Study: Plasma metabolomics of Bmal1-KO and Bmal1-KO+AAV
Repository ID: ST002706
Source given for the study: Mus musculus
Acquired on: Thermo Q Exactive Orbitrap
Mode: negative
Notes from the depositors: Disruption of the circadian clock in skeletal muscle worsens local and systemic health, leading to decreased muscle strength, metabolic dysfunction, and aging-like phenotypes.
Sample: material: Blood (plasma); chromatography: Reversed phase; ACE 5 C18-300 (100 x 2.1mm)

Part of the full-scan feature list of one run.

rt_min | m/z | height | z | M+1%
1.22 | 152.986 | 1.1e6 | - | -
1.23 | 112.985 | 4.8e7 | 1 | 2
1.23 | 102.956 | 9.9e5 | - | -
1.23 | 163.061 | 1.2e6 | 1 | 7
1.24 | 119.035 | 6.5e6 | 1 | 5
1.24 | 102.956 | 9.5e5 | 1 | 2
1.25 | 103.003 | 2.1e6 | 1 | 3
1.28 | 155.010 | 5.6e6 | 1 | 5
1.28 | 146.983 | 3.7e6 | 1 | 4
1.28 | 111.020 | 2.4e6 | - | -
1.30 | 269.087 | 3.3e6 | 1 | 12
1.30 | 203.103 | 3.8e6 | 1 | 8
1.30 | 186.045 | 2.1e6 | - | -
1.30 | 228.048 | 1.0e6 | - | -
1.30 | 116.035 | 8.7e6 | 1 | 5
1.30 | 217.011 | 2.6e6 | 1 | 9
1.30 | 146.082 | 1.9e6 | 1 | 5
1.30 | 187.041 | 8.1e6 | 1 | 7
1.30 | 175.024 | 3.2e6 | 1 | 7
1.30 | 125.001 | 9.0e5 | - | -
1.31 | 89.024 | 7.6e8 | 1 | 3
1.32 | 87.008 | 3.2e6 | - | -
1.32 | 201.038 | 2.0e7 | 1 | 7
1.32 | 96.960 | 1.2e6 | - | -
1.34 | 91.028 | 4.9e6 | 1 | 5
1.34 | 89.046 | 1.3e6 | - | -
1.36 | 88.040 | 1.1e6 | - | -
1.36 | 131.046 | 3.5e6 | 1 | 6
1.36 | 224.023 | 1.8e6 | 1 | 8
1.38 | 278.124 | 1.8e6 | 1 | 15
1.38 | 145.014 | 1.9e7 | 1 | 6
1.38 | 101.024 | 4.4e6 | - | -
1.38 | 257.027 | 1.6e6 | 1 | 10
1.43 | 174.040 | 3.1e6 | - | -
1.43 | 187.108 | 1.4e6 | 1 | 10
1.43 | 254.981 | 1.8e7 | 1 | 7
1.45 | 187.072 | 3.1e6 | 1 | 7
1.46 | 157.011 | 3.0e6 | - | -
1.51 | 201.051 | 3.7e6 | 1 | 8
1.51 | 229.082 | 1.4e6 | 1 | 10
1.51 | 127.051 | 1.0e6 | 1 | 5
1.51 | 171.041 | 1.7e7 | 1 | 7
1.51 | 161.020 | 1.0e6 | 1 | 6
1.52 | 215.032 | 2.3e6 | - | -
1.53 | 180.033 | 1.7e6 | 1 | 5
1.53 | 148.044 | 2.5e7 | 1 | 5
1.53 | 111.020 | 1.5e7 | 1 | 4
1.53 | 281.054 | 5.1e6 | 1 | 10
1.54 | 216.031 | 2.4e6 | - | -
1.54 | 260.057 | 1.8e6 | 1 | 9
1.54 | 220.028 | 1.2e6 | - | -
1.54 | 394.128 | 9.8e5 | 1 | 18
1.54 | 245.077 | 1.9e6 | 1 | 10
1.54 | 133.050 | 1.5e6 | 1 | 6
1.55 | 145.014 | 5.8e6 | 1 | 7
1.55 | 175.072 | 3.8e6 | 1 | 6
1.58 | 174.060 | 1.2e6 | - | -
1.60 | 173.056 | 1.9e7 | - | -
1.60 | 174.040 | 1.6e6 | 1 | 6
1.61 | 243.062 | 1.4e7 | 1 | 10
1.68 | 147.030 | 4.9e6 | 1 | 6
1.71 | 133.050 | 3.1e6 | 1 | 5
1.72 | 215.032 | 2.7e6 | - | -
1.72 | 187.042 | 1.7e6 | - | -
1.72 | 269.087 | 1.1e6 | 1 | 10
1.72 | 217.029 | 9.2e5 | - | -
1.76 | 173.056 | 4.4e6 | 1 | 7
1.77 | 242.078 | 3.9e6 | 1 | 9
1.77 | 146.046 | 1.9e6 | 1 | 5
1.77 | 288.083 | 1.4e6 | 1 | 12
1.79 | 129.019 | 2.3e6 | 1 | 5
1.84 | 113.024 | 1.1e6 | 1 | 6
1.84 | 131.035 | 9.2e5 | 1 | 6
1.86 | 116.035 | 1.2e7 | 1 | 5
1.86 | 184.022 | 1.1e6 | 1 | 6
1.92 | 160.061 | 1.6e6 | 1 | 7
1.92 | 103.040 | 1.2e6 | 1 | 4
1.97 | 196.022 | 1.7e6 | 1 | 6
1.97 | 128.035 | 3.4e7 | 1 | 5
1.98 | 318.045 | 1.3e6 | 1 | 14
2.01 | 167.021 | 1.4e8 | 1 | 5
2.01 | 335.049 | 5.6e7 | 1 | 12
2.01 | 168.018 | 1.7e6 | - | -
2.02 | 357.030 | 8.1e6 | 1 | 12
2.04 | 116.035 | 4.8e6 | - | -
2.04 | 235.008 | 1.7e6 | 1 | 6
2.07 | 191.019 | 1.7e7 | 1 | 7
2.07 | 201.051 | 3.4e6 | 1 | 8
2.11 | 151.007 | 5.7e6 | 1 | 4
2.12 | 215.032 | 3.2e6 | - | -
2.12 | 217.029 | 1.0e6 | - | -
2.13 | 130.051 | 1.9e6 | 1 | 6
2.15 | 215.032 | 1.5e6 | 1 | 6
2.17 | 176.002 | 1.2e6 | 1 | 6
2.22 | 215.032 | 1.3e6 | - | -
2.24 | 115.003 | 6.7e6 | 1 | 5
2.27 | 229.046 | 2.9e6 | 1 | 9
2.30 | 171.027 | 7.2e6 | 1 | 6
2.31 | 229.069 | 6.9e6 | 1 | 9
2.32 | 103.040 | 9.4e7 | 1 | 5
